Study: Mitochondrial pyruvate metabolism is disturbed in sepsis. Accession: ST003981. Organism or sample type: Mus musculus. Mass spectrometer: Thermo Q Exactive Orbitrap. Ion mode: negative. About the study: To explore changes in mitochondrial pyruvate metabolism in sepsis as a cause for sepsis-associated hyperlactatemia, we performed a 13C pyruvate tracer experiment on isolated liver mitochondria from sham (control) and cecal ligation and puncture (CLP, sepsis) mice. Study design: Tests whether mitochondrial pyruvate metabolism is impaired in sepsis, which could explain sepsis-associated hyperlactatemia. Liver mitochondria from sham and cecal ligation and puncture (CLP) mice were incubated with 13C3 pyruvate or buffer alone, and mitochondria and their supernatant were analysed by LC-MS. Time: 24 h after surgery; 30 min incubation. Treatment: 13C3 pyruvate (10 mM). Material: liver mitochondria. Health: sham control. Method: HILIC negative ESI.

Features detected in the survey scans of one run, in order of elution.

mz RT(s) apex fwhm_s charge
239.089 990 4.9e5 30 -
141.017 991 1.1e7 5 -
175.061 991 1.1e7 27 1
161.045 991 5.7e6 28 -
258.134 991 1.8e6 48 1
300.107 991 4.9e5 36 -
147.030 992 1.2e6 5 -
195.033 995 2.8e6 5 -
191.019 997 1.5e7 30 -
130.944 997 1.2e7 13 -
159.030 997 1.0e7 24 -
115.040 997 6.2e6 124 -
193.026 997 4.6e6 20 -
196.036 997 3.2e6 20 -
197.039 997 4.0e6 7 1
195.033 997 3.5e6 3 -
194.029 997 2.0e6 19 -
289.184 997 4.8e5 102 -
192.023 999 1.3e6 25 -
156.075 999 1.5e6 41 -
111.009 1000 1.5e6 39 -
224.129 1002 2.8e6 47 1
147.030 1002 1.3e6 5 -
125.024 1003 9.2e5 77 -
97.029 1005 1.2e6 44 -
241.105 1006 6.9e5 41 -
160.033 1010 7.1e5 32 -
157.087 1015 1.3e7 6 -
130.944 1016 1.2e7 7 -
147.030 1016 1.2e6 9 -
147.030 1017 1.2e6 18 -
161.045 1021 5.7e6 37 -
129.056 1022 9.2e6 23 -
130.944 1023 1.1e7 6 -
129.056 1027 1.1e7 3 -
130.944 1028 1.1e7 4 -
284.113 1028 7.7e5 42 -
129.056 1030 1.0e7 3 -
100.934 1034 7.3e6 3 -
305.043 1034 2.0e6 30 -
144.067 1035 5.5e6 45 -
130.944 1038 1.2e7 6 -
286.128 1043 1.2e6 54 -
226.069 1043 5.8e5 44 -
159.066 1045 1.4e6 65 -
352.156 1047 2.1e6 296 -
129.056 1048 1.1e7 10 -
170.082 1050 7.0e6 56 -
100.934 1051 7.7e6 16 -
171.086 1052 5.9e5 52 -
145.087 1053 9.6e6 46 1
161.045 1053 6.1e6 24 -
141.017 1053 1.2e7 11 -
130.944 1053 1.2e7 19 -
147.030 1053 1.2e6 12 -
282.097 1053 7.3e5 37 -
129.056 1058 9.7e6 3 -
147.030 1063 1.1e6 4 -
141.017 1064 1.4e7 6 -
129.056 1064 1.3e7 13 1
130.944 1064 1.2e7 5 -
175.097 1064 5.7e6 54 -
187.097 1064 4.1e6 88 1
165.019 1064 1.1e6 32 -
143.108 1065 3.1e6 45 -
176.101 1066 4.9e5 52 -
167.035 1067 1.1e6 34 -
286.165 1068 2.3e6 58 -
182.118 1070 1.4e6 56 1
147.030 1073 1.2e6 10 -
116.928 1073 1.6e7 5 -
130.944 1073 1.2e7 9 -
161.045 1073 6.1e6 22 -
142.124 1073 1.5e6 132 -
157.051 1073 1.4e6 40 1
129.056 1075 1.0e7 17 -
303.191 1076 4.7e5 89 -
128.108 1079 6.5e5 49 -
116.928 1081 1.6e7 9 -
130.944 1081 1.2e7 4 -
205.035 1081 5.7e5 27 -
147.030 1085 1.1e6 9 -
116.928 1085 1.5e7 6 -
130.944 1087 1.1e7 6 -
103.040 1091 5.2e6 148 -
243.170 1091 2.9e6 37 -
141.017 1091 1.5e7 9 -
155.002 1092 5.1e6 70 -
130.944 1095 1.2e7 6 -
129.056 1095 5.0e6 27 -
147.030 1095 1.2e6 11 -
130.944 1099 1.1e7 5 -
116.928 1103 1.6e7 6 -
116.921 1103 3.1e6 17 -
161.045 1104 6.3e6 17 -
103.040 1104 5.6e6 17 -
137.024 1104 1.3e6 37 -
116.928 1105 1.6e7 2 -
115.922 1105 7.2e5 3 -
87.046 1105 5.4e5 2 -
195.150 1106 6.1e5 46 -
116.929 1108 1.4e7 3 -
101.024 1109 7.3e6 17 -
90.019 1109 7.1e6 261 -
147.030 1109 1.2e6 6 -
228.087 1109 5.2e5 64 -
157.087 1109 6.0e6 30 -
115.040 1110 4.3e6 17 -
116.929 1111 1.5e7 4 -
115.920 1111 1.0e6 3 -
161.045 1113 5.2e6 12 -
426.021 1114 9.1e5 27 -
116.928 1118 1.5e7 2 -
103.040 1118 5.5e6 8 -
186.973 1118 5.6e5 169 -
147.030 1119 1.2e6 7 -
154.051 1120 9.3e5 39 -
116.928 1123 1.3e7 2 -
130.944 1124 1.1e7 6 -
186.113 1124 4.1e6 52 1
147.030 1124 1.1e6 3 -
230.139 1124 6.4e5 86 -
231.087 1124 5.4e5 37 -
130.944 1127 1.1e7 2 -
147.030 1127 1.2e6 5 -
101.024 1127 7.5e6 31 -
155.002 1127 5.5e6 47 -
99.006 1129 4.7e5 177 -
147.030 1130 1.3e6 3 -
272.070 1131 6.8e5 34 -
131.046 1132 4.7e5 51 -
130.944 1134 1.1e7 5 -
147.030 1137 1.1e6 2 -
212.092 1137 1.1e6 131 -
225.160 1137 4.9e5 39 -
147.030 1140 1.2e6 5 -
116.929 1141 1.5e7 2 -
130.944 1141 1.2e7 4 -
157.087 1141 9.1e6 28 -
103.040 1141 5.8e6 23 -
178.087 1141 1.3e6 51 1
490.125 1144 6.3e5 24 -
147.030 1145 1.2e6 5 -
492.132 1147 1.9e6 24 -
260.149 1148 1.1e6 71 -
116.929 1149 1.4e7 2 -
101.024 1151 7.6e6 15 -
113.022 1151 1.1e6 220 -
116.929 1152 1.5e7 5 -
130.944 1152 1.1e7 2 -
155.002 1152 5.7e6 147 -
147.030 1152 1.3e6 5 -
240.087 1152 5.7e5 41 -
103.040 1155 5.9e6 15 -
169.017 1155 1.4e6 259 -
296.185 1155 5.6e5 78 -
130.944 1158 1.2e7 22 1
103.040 1158 6.1e6 5 -
161.045 1158 5.9e6 44 -
147.030 1158 1.5e6 10 -
157.087 1161 9.8e6 48 -
285.181 1162 5.0e5 58 -
171.066 1162 3.8e6 34 1
163.040 1162 1.4e6 34 1
99.082 1162 1.2e6 40 -
169.062 1164 8.6e5 28 -
239.139 1165 1.1e6 41 1
282.133 1169 4.8e5 44 -
141.017 1169 1.5e7 2 -
147.030 1169 1.3e6 7 -
103.040 1170 6.0e6 31 -
116.928 1172 1.3e7 7 -
147.030 1176 1.4e6 2 -
286.237 1176 8.3e5 60 -
199.097 1177 4.7e5 41 -
141.017 1179 1.6e7 10 -
116.928 1179 1.3e7 6 -
188.101 1180 4.9e5 31 -
272.070 1181 7.4e5 22 -
203.128 1181 6.2e5 84 -
116.928 1183 1.4e7 7 -
187.097 1183 5.2e6 34 -
579.027 1183 5.6e5 21 -
135.045 1183 1.1e7 20 -
151.076 1183 5.8e5 20 -
686.141 1184 9.8e5 24 -
222.149 1184 5.8e5 98 -
136.048 1187 9.8e5 22 -
141.017 1187 1.5e7 10 -
113.097 1187 1.2e7 20 1
147.030 1187 1.5e6 13 -
195.100 1188 5.1e5 35 -
113.097 1191 1.2e7 15 -
250.108 1195 4.0e6 41 1
147.030 1195 1.5e6 4 -
135.045 1198 6.2e6 9 -
171.103 1198 3.9e6 44 1
116.928 1199 1.4e7 8 -
169.087 1199 1.5e6 105 -
130.944 1201 1.2e7 8 -
108.996 1201 1.6e6 163 -
141.017 1202 1.5e7 10 -
125.097 1202 8.6e5 81 -
147.030 1202 1.5e6 6 -
214.108 1203 2.5e6 52 1
100.077 1203 5.3e5 29 -
130.944 1206 1.2e7 6 -
116.928 1206 1.3e7 12 -
147.030 1206 1.4e6 10 -
147.041 1206 1.1e6 29 -
154.124 1209 9.9e5 29 -
189.077 1212 5.6e5 57 -
621.037 1212 4.9e5 20 -
75.009 1213 2.8e6 365 -
141.017 1216 1.4e7 6 -
116.928 1216 1.3e7 18 -
130.944 1216 1.2e7 8 -
161.045 1216 6.0e6 70 -
115.040 1216 4.8e6 343 -
256.227 1216 7.9e5 37 -
147.030 1219 1.6e6 9 -
200.129 1221 4.2e6 32 1
147.030 1224 1.3e6 3 -
159.103 1228 1.2e7 17 -
303.137 1232 1.5e6 17 1
141.017 1233 1.3e7 7 -
147.030 1233 1.5e6 10 -
130.944 1234 1.1e7 3 -
182.118 1235 5.8e6 16 -
147.030 1237 1.4e6 6 -
134.895 1237 4.8e5 24 -
345.084 1238 4.7e5 19 -
784.148 1239 4.6e6 18 1
96.960 1239 5.2e5 270 -
638.030 1241 6.2e6 17 1
191.019 1241 2.6e6 28 -
88.988 1242 9.3e5 30 -
660.012 1243 6.9e5 18 -
272.113 1243 9.9e5 93 1
182.118 1245 6.4e6 28 -
318.510 1245 1.7e6 13 -
159.107 1245 7.1e5 2 -
277.154 1245 1.5e6 21 1
141.017 1246 1.1e7 9 -
505.988 1246 5.3e5 31 -
130.944 1247 1.2e7 13 1
141.017 1247 1.1e7 2 -
142.124 1247 7.9e6 5 -
147.030 1247 1.6e6 28 -
183.122 1248 6.9e5 38 -
241.105 1250 1.3e6 24 1
161.107 1250 7.8e5 25 -
142.124 1251 9.9e6 4 -
168.103 1251 8.6e5 53 -
160.106 1252 1.0e7 2 -
184.098 1253 3.4e6 28 -
115.920 1253 5.9e5 3 -
160.106 1254 1.0e7 3 -
137.085 1254 5.8e5 28 -
730.158 1254 1.8e6 16 1
295.201 1254 7.7e5 29 -
122.061 1254 7.2e5 57 -
142.124 1256 1.3e7 5 1
339.227 1256 1.9e6 27 1
159.106 1256 6.9e5 12 -
141.017 1257 1.1e7 132 -
160.106 1257 9.2e6 12 -
279.206 1257 3.2e6 27 -
168.066 1257 1.2e6 65 -
187.117 1257 7.2e5 28 -
186.113 1259 7.5e6 33 -
256.118 1259 2.1e6 135 1
280.210 1259 5.3e5 28 -
130.944 1260 1.2e7 14 -
253.119 1260 5.4e5 24 -
115.919 1260 5.6e5 4 -
253.191 1264 7.2e5 34 -
424.153 1264 4.8e5 15 -
144.103 1265 8.8e5 262 -
313.212 1267 1.5e6 35 1
744.082 1267 1.3e6 16 -
130.944 1268 1.3e7 5 -
157.087 1268 8.4e6 32 -
185.027 1268 4.8e6 31 1
187.061 1268 1.1e6 58 -
652.046 1268 8.1e5 17 -
302.196 1271 7.2e5 42 -
272.186 1271 1.9e6 34 -
212.165 1274 3.8e6 35 1
326.195 1277 1.1e6 31 1
130.944 1278 1.5e7 4 1
312.180 1278 8.5e5 24 1
286.237 1278 2.0e6 31 1
147.030 1278 1.4e6 11 -
243.123 1278 7.3e5 24 -
227.128 1279 2.4e6 21 1
215.092 1279 5.7e5 20 -
245.139 1279 5.1e5 30 -
116.928 1279 1.4e7 289 -
352.156 1279 1.6e6 31 -
246.134 1279 8.4e5 26 -
239.089 1279 7.7e5 20 -
252.123 1280 1.4e6 36 -
113.097 1281 8.0e6 23 -
158.090 1281 2.6e6 23 1
147.030 1282 1.1e6 165 -
143.071 1283 2.7e6 28 -
271.154 1283 6.3e5 39 -
130.944 1283 1.5e7 3 -
145.087 1285 3.4e6 260 -
114.100 1285 6.9e5 16 -
87.009 1286 6.3e6 360 -
214.144 1286 2.2e6 24 1
244.118 1286 1.3e6 28 -
210.149 1287 1.1e7 23 1
214.108 1287 2.4e6 34 -
269.113 1288 6.3e5 24 -
245.158 1291 1.5e6 20 -
244.154 1293 1.2e7 20 -
130.087 1294 6.5e5 73 -
174.077 1294 6.2e5 20 -
173.082 1297 3.3e6 27 1
298.237 1297 6.6e5 23 -
821.182 1301 1.5e6 13 -
298.128 1302 6.8e5 39 -
128.108 1303 2.0e6 21 -
342.565 1303 5.1e5 12 -
134.895 1303 4.7e5 38 -
216.123 1304 1.3e6 20 -
171.103 1305 5.2e6 38 1
184.098 1305 4.6e6 23 1
153.056 1305 2.0e6 99 -
395.148 1305 7.5e5 46 -
277.154 1308 1.2e6 17 1
441.296 1308 5.1e5 16 1
242.103 1311 8.4e5 68 -
274.165 1311 1.8e6 27 1
317.206 1311 5.4e5 28 -
156.103 1312 1.5e7 32 1
130.944 1312 1.3e7 6 -
288.180 1312 1.3e7 32 1
198.113 1312 2.4e6 61 -
230.139 1312 1.3e6 23 1
192.139 1314 1.6e6 27 -
264.136 1314 7.7e5 28 -
194.118 1318 6.8e5 27 -
280.154 1319 9.1e5 37 -
337.284 1319 4.7e5 85 -
130.944 1320 1.3e7 5 -
211.097 1324 5.2e5 40 -
311.139 1324 5.1e5 16 -
130.944 1326 1.3e7 10 -
272.186 1327 5.9e6 25 -
284.222 1329 4.3e6 29 1
273.189 1329 9.5e5 23 -
199.097 1329 8.9e5 29 -
231.106 1330 5.7e5 19 -
125.061 1331 2.0e6 51 -
325.248 1331 5.2e5 35 -
286.237 1333 2.0e6 32 -
154.124 1333 7.6e5 24 -
273.181 1333 5.8e5 24 -
230.103 1333 5.2e6 19 -
268.118 1333 3.4e6 50 -
185.082 1333 3.0e6 62 1
168.139 1333 2.1e6 17 1
158.119 1334 6.6e6 94 1
231.171 1334 5.3e5 24 -
269.121 1335 4.9e5 46 -
201.124 1337 1.5e6 19 -
227.176 1337 1.3e6 32 -
766.106 1338 2.8e6 14 1
224.129 1338 4.5e6 58 -
196.061 1338 4.4e6 16 -
382.548 1338 3.5e6 12 -
383.050 1338 7.4e5 13 -
174.113 1341 1.2e6 45 -
286.128 1341 8.4e5 90 -
255.134 1341 7.0e5 17 -
269.087 1342 9.2e6 31 -
240.123 1342 5.2e6 84 -
226.108 1342 1.8e6 54 -
225.132 1342 5.7e5 53 -
168.989 1345 1.2e6 13 -
237.160 1345 1.0e6 19 -
212.979 1345 6.8e5 13 -
241.127 1345 6.4e5 50 -
142.087 1346 4.0e6 28 -
130.944 1346 1.5e7 14 -
213.124 1349 2.5e6 17 -
283.117 1349 1.1e6 18 1
352.156 1349 9.7e5 107 -
254.085 1349 8.4e5 19 -
314.268 1350 7.5e5 19 1
283.165 1351 5.2e5 22 -
266.139 1352 1.4e6 31 -
274.201 1353 1.3e6 39 -
209.118 1354 7.9e5 31 -
201.076 1355 2.1e6 21 1
191.019 1355 1.6e6 19 -
